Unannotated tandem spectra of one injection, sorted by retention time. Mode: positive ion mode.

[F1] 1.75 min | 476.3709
moz = np.array([476.3698,459.2884,458.2672,441.3161,433.2318,416.1423,416.1263,415.2309,415.2185,353.2577,313.2736,282.2788,282.2232,195.0364,195.0047,85.0278,60.0807])
y = np.array([1.000,0.017,0.016,0.066,0.508,0.013,0.022,0.036,0.070,0.020,0.162,0.011,0.016,0.032,0.030,0.024,0.014])

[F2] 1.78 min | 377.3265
moz = np.array([340.7753,317.1877,317.0244,316.9874,304.2177,274.9751,256.9635,195.1205,123.1219,98.9746,57.0746])
y = np.array([0.056,0.029,0.036,0.065,0.028,0.254,1.000,0.043,0.041,0.058,0.025])

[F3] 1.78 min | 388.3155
moz = np.array([371.3182,371.2642,371.2269,356.2120,335.2925,332.1484,328.2299,307.2641,241.2006,241.1732,177.1035,129.0558,111.0391,83.0480,59.0625,57.0734])
y = np.array([0.774,0.115,0.717,0.056,0.109,0.054,0.162,0.156,0.092,0.046,0.079,0.348,0.031,0.081,1.000,0.022])

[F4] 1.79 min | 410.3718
moz = np.array([410.3696,393.2240,393.2034,375.2861,374.2998,279.1601,261.1461,167.0353,149.0236,115.0769,113.1346,100.1110,71.0861,69.0771,59.0638])
y = np.array([0.576,0.370,0.058,0.057,0.056,0.171,0.219,0.236,1.000,0.070,0.116,0.088,0.037,0.048,0.427])

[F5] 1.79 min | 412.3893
moz = np.array([412.3908,395.3837,395.3626,395.2869,394.3138,394.2984,359.3005,352.2092,352.0463,335.2886,293.0016,278.0909,251.0172,250.9966,232.9858,218.0238,218.0124,217.0164,190.9148,149.0200,100.1131,59.0621])
y = np.array([1.000,0.032,0.048,0.016,0.048,0.016,0.015,0.046,0.061,0.015,0.095,0.054,0.051,0.090,0.056,0.094,0.036,0.083,0.034,0.054,0.024,0.682])

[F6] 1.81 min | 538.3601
moz = np.array([538.3558,532.3364,520.2664,518.2492,485.2705,480.3831,480.3425,480.3033,462.3086,441.9922,419.2559,344.1989,341.3148,339.2900,281.0500,223.0676,184.0728,59.0636])
y = np.array([0.505,0.050,0.028,0.056,0.020,0.041,1.000,0.132,0.040,0.026,0.025,0.034,0.023,0.210,0.021,0.023,0.182,0.049])

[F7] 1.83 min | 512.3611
moz = np.array([512.3624,495.3844,495.2971,494.3585,480.3679,452.3122,392.2750,327.1919,186.0782,185.0776,184.0731,133.0865,125.0027,86.0979])
y = np.array([1.000,0.062,0.023,0.079,0.017,0.022,0.045,0.071,0.130,0.182,0.444,0.024,0.026,0.013])

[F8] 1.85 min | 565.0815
moz = np.array([565.0837,417.1570,371.0535,353.0495,329.0064,310.9974,268.9526,195.0360,184.0727])
y = np.array([0.136,0.032,1.000,0.035,0.149,0.049,0.054,0.286,0.021])

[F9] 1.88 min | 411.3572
moz = np.array([411.3537,293.0051,235.0294,217.0165,167.0375,149.0226,59.0628])
y = np.array([0.241,0.035,0.035,1.000,0.023,0.046,0.222])

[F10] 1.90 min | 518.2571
moz = np.array([518.2621,475.2414,475.2103,459.2523,459.2285,458.2885,458.1903,457.2013,429.2121,415.2562,401.1832,321.2177,321.1991,192.9558,136.9306])
y = np.array([1.000,0.030,0.226,0.066,0.024,0.012,0.035,0.543,0.015,0.011,0.026,0.029,0.014,0.048,0.032])

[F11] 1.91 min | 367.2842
moz = np.array([367.2866,350.2126,247.9167,221.0162,220.9680,195.0329,173.0787,121.1024,116.9713,95.0837,83.0892,81.0724,59.0639])
y = np.array([1.000,0.059,0.066,0.031,0.078,0.058,0.103,0.011,0.011,0.092,0.010,0.066,0.080])

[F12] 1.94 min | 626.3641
moz = np.array([626.3616,608.3567,590.3431,572.3345,566.2750,554.3194,542.3234,529.3399,529.3253,464.3152,276.0641,220.0387,195.0382,188.0907,152.0733,122.0596])
y = np.array([1.000,0.127,0.182,0.086,0.062,0.059,0.914,0.019,0.052,0.080,0.080,0.044,0.027,0.047,0.023,0.035])

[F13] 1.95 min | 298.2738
moz = np.array([281.1945,256.9665,245.1170,196.9182,196.9050,163.0739,152.9297,95.0867,87.0476])
y = np.array([0.563,0.538,0.394,1.000,0.353,0.428,0.207,0.164,0.078])

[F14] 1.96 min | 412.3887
moz = np.array([412.3904,352.0358,293.0051,251.0007,232.9818,231.9184,218.0199,217.0188,147.1012,59.0629])
y = np.array([1.000,0.032,0.068,0.016,0.079,0.016,0.061,0.105,0.017,0.778])

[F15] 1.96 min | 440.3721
moz = np.array([440.3719,423.3535,423.2809,422.2977,397.2781,380.2253,380.2116,379.2184,366.2884,338.2142,337.2094,320.2007,319.1915,315.9888,286.3022,285.3049,284.2914,268.2883,267.2964,266.2959,266.2827,246.1953,167.0366,144.1040,124.0236,85.0294,71.0888,59.0626])
y = np.array([1.000,0.061,0.026,0.079,0.025,0.046,0.053,0.008,0.033,0.105,0.051,0.413,0.151,0.023,0.058,0.022,0.057,0.082,0.028,0.014,0.014,0.013,0.016,0.020,0.009,0.061,0.011,0.023])

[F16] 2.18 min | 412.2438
moz = np.array([412.2457,395.1722,371.2279,353.1862,311.0125,310.9746,293.0091,292.9926,291.9693,250.9915,236.0361,233.9894,232.9921,232.9821,231.0718,218.0243,217.0218,195.0349,59.0628,57.0766])
y = np.array([0.656,0.055,0.143,0.035,0.082,0.049,0.053,0.079,0.032,0.073,0.057,0.028,0.028,0.153,0.056,0.342,0.280,0.026,1.000,0.021])

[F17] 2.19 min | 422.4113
moz = np.array([422.4111,405.2661,379.3690,365.3579,336.3257,334.3088,255.2364,195.0349,149.0251,116.9686,98.0978,89.1067,84.0816,70.0672])
y = np.array([1.000,0.009,0.347,0.061,0.136,0.101,0.025,0.073,0.032,0.020,0.010,0.007,0.009,0.121])

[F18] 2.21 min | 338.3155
moz = np.array([321.2801,297.2034,195.0402,171.1349,167.0689,158.0076,116.9634,101.0577,89.0621,69.0707,59.0635])
y = np.array([0.213,0.045,0.202,0.034,0.051,0.149,0.043,0.026,0.025,0.049,1.000])

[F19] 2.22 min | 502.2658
moz = np.array([502.2677,459.2201,441.9807,441.2141,441.1983,439.8140,179.9743,161.9670])
y = np.array([1.000,0.126,0.046,0.182,0.064,0.017,0.016,0.038])

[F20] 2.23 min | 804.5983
moz = np.array([804.5998,787.5925,787.5620,768.6655,746.4720,744.5491,744.5110,744.4394,744.3893,734.4268,707.5079,689.6338,684.2175,667.3558,664.2695,619.5865,591.3546,548.2678,548.1967,548.1306,547.3571,546.3528,530.4202,508.2439,492.2798,489.2211,488.2767,471.1584,465.3029,464.3003,450.3563,445.2411,397.2533,219.1316,177.1158,133.0861])
y = np.array([1.000,0.009,0.022,0.022,0.016,0.027,0.106,0.011,0.090,0.027,0.042,0.078,0.046,0.025,0.015,0.029,0.029,0.014,0.023,0.018,0.038,0.014,0.023,0.013,0.018,0.042,0.017,0.021,0.013,0.081,0.028,0.029,0.012,0.012,0.011,0.036])

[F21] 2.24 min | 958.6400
moz = np.array([958.6534,958.6412,830.4236,702.2280,684.1981,666.1933,642.3129,642.2759,487.2934,486.3077,486.2885,464.3095,443.2481,428.4195,428.3739])
y = np.array([0.027,0.114,0.037,0.057,0.042,0.045,0.033,0.139,0.032,0.032,0.073,0.047,0.036,0.042,1.000])

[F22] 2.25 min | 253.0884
moz = np.array([253.0920,195.0367,152.9877,134.9782,116.9686,114.9536,88.9375,59.0634])
y = np.array([0.097,1.000,0.033,0.059,0.743,0.024,0.028,0.409])

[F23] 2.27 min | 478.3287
moz = np.array([478.3223,448.2648,437.2195,433.2917,395.2104,377.1987,376.2411,371.1055,358.2220,358.2140,337.2699,324.3410,316.2096,313.2026,299.1917,298.1968,297.1953,296.2082,295.1950,284.1129,195.0299,58.0669])
y = np.array([1.000,0.008,0.016,0.016,0.102,0.151,0.015,0.037,0.036,0.015,0.056,0.014,0.007,0.023,0.011,0.138,0.033,0.053,0.046,0.026,0.016,0.017])

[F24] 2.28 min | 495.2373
moz = np.array([453.2147,435.2108,435.0002,393.1679,337.1274,313.1927,301.0779,295.1960,259.0758,238.9986,217.0179,196.9533,154.9405,136.9366,59.0688])
y = np.array([0.124,1.000,0.162,0.809,0.071,0.103,0.202,0.167,0.031,0.951,0.382,0.055,0.024,0.174,0.030])

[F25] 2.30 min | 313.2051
moz = np.array([313.2073,295.1947,231.9892,217.0162,205.0845,197.0910,149.0226,91.0562,65.0405])
y = np.array([0.517,1.000,0.027,0.051,0.102,0.024,0.246,0.245,0.023])

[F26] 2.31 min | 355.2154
moz = np.array([355.2137,331.2165,313.2054,295.1946])
y = np.array([0.117,0.035,0.320,1.000])

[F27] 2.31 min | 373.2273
moz = np.array([356.2870,356.1255,355.2114,338.2929,338.2675,331.2107,315.1600,313.2049,313.1742,295.1963,289.9448,271.9428,264.2419,246.2327,245.2290,191.0104,59.0622])
y = np.array([0.053,0.062,0.194,0.069,0.172,0.051,0.072,0.636,0.066,1.000,0.064,0.062,0.129,0.073,0.044,0.039,0.036])

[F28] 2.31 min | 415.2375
moz = np.array([373.2239,355.2166,331.2159,313.2047,295.1942])
y = np.array([0.048,0.193,0.021,0.332,1.000])

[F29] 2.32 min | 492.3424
moz = np.array([492.3440,475.2939,434.2802,433.3083,433.2745,433.2578,419.2415,369.0070,363.1711,307.1071,281.0503,251.0443,235.0781,195.0340,184.0770,163.0168,124.9983,57.0770])
y = np.array([1.000,0.331,0.022,0.007,0.031,0.010,0.151,0.007,0.289,0.100,0.008,0.069,0.010,0.013,0.012,0.020,0.011,0.007])

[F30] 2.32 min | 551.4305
moz = np.array([551.4380,533.3604,491.2886,491.2269,490.2240,331.2266,331.2116,313.2070,295.1947,185.0739,184.0710])
y = np.array([0.538,0.041,0.040,0.040,0.030,0.033,0.041,0.372,1.000,0.070,0.111])

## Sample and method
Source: Mus musculus
Sample: genotype: db/db diabetic; method: positive ion mode; material: Sciatic Nerve; health: diabetic
Project: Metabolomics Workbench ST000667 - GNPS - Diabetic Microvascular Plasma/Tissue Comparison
